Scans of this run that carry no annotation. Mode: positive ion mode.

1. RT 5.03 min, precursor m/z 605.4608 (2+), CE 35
pk 447.1225 1000, pk 586.3664 724, pk 558.3082 419, pk 588.2642 380, pk 549.8306 324, pk 549.1309 316, pk 493.1780 316, pk 474.9209 314, pk 559.1328 280, pk 564.3044 261, pk 657.9480 258, pk 468.7117 219, pk 569.9145 206, pk 560.4646 201, pk 483.0295 195, pk 566.4174 193, pk 410.4654 191, pk 448.1273 188

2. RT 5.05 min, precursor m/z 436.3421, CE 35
pk 390.9534 1000, pk 149.0660 26, pk 278.9979 19

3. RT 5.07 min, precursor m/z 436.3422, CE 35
pk 390.9078 1000, pk 149.1385 30, pk 278.9525 25

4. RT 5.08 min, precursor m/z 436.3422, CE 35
pk 390.9091 1000, pk 149.1164 34, pk 279.0244 20, pk 391.8304 17, pk 260.7895 12

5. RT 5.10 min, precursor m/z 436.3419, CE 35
pk 390.9473 1000, pk 149.0950 30, pk 278.9874 23, pk 391.8453 14

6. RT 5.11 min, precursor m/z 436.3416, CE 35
pk 390.9329 1000, pk 149.0450 24, pk 279.0446 22, pk 260.7946 13

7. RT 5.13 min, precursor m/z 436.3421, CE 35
pk 390.9180 1000, pk 149.0921 28, pk 279.1728 16, pk 260.1555 12, pk 260.8070 10

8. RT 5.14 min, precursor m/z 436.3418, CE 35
pk 390.9483 1000, pk 149.1448 29, pk 278.9433 22

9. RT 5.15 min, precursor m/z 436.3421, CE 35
pk 390.9173 1000, pk 149.1023 32, pk 279.0233 21, pk 260.0458 15

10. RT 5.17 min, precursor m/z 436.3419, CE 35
pk 390.9622 1000, pk 149.1311 28, pk 279.0366 17

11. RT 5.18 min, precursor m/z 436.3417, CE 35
pk 390.9402 1000, pk 149.0753 34, pk 278.9967 18

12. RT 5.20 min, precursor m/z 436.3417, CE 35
pk 390.9530 1000, pk 149.0204 28, pk 391.8871 22, pk 279.0200 19, pk 260.7588 17

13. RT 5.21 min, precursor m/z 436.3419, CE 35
pk 390.9507 1000, pk 149.1037 26, pk 279.1140 17, pk 392.1700 12

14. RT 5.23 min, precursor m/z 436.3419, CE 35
pk 390.9068 1000, pk 149.0306 35, pk 279.0172 19, pk 260.7762 15

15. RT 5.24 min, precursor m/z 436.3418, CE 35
pk 390.9161 1000, pk 149.1367 30, pk 278.9460 20

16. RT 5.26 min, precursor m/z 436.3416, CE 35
pk 390.9238 1000, pk 149.0024 27, pk 279.0181 22, pk 260.9225 13, pk 260.1760 11

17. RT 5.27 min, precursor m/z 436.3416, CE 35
pk 390.9507 1000, pk 149.0845 25, pk 279.0207 19, pk 260.7685 17

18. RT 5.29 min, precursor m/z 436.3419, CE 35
pk 390.9529 1000, pk 149.0570 34, pk 279.0839 20, pk 391.8392 16

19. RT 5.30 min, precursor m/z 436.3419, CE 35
pk 390.9340 1000, pk 149.1076 26, pk 278.9723 20, pk 391.7359 11

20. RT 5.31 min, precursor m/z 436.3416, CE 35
pk 390.9571 1000, pk 149.1509 27, pk 279.1717 19, pk 260.7716 13, pk 391.8262 11

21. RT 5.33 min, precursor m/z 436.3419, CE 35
pk 390.9646 1000, pk 149.1054 28, pk 279.0261 19, pk 260.7409 17

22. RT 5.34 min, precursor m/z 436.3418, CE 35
pk 390.9399 1000, pk 149.1763 28, pk 278.9301 18, pk 260.1745 13, pk 260.8052 12

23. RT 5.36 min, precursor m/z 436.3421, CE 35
pk 390.9310 1000, pk 149.1069 31, pk 278.9583 23

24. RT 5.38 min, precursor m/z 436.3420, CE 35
pk 390.9679 1000, pk 149.0604 30, pk 279.0501 19, pk 392.0709 11

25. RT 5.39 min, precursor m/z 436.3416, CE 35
pk 390.9124 1000, pk 392.0332 25, pk 149.1286 21, pk 279.0606 21

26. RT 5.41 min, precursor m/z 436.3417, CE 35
pk 390.9325 1000, pk 149.0335 28, pk 278.9349 19

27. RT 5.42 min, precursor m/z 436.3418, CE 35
pk 390.9219 1000, pk 149.1097 29, pk 260.5144 20, pk 278.9909 20

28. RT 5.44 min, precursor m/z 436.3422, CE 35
pk 390.9214 1000, pk 149.1005 27, pk 391.8895 20, pk 279.1823 18, pk 260.7246 17

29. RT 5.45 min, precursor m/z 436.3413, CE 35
pk 390.9555 1000, pk 149.1286 31, pk 278.9861 20

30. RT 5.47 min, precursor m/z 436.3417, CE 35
pk 390.9103 1000, pk 149.0677 30, pk 260.6210 24, pk 279.0685 23

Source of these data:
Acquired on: LTQ-FT (Thermo Fisher Scientific)
Sample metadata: a blank or control run
Project: Lotus japonicus flower metabolite analysis
Repository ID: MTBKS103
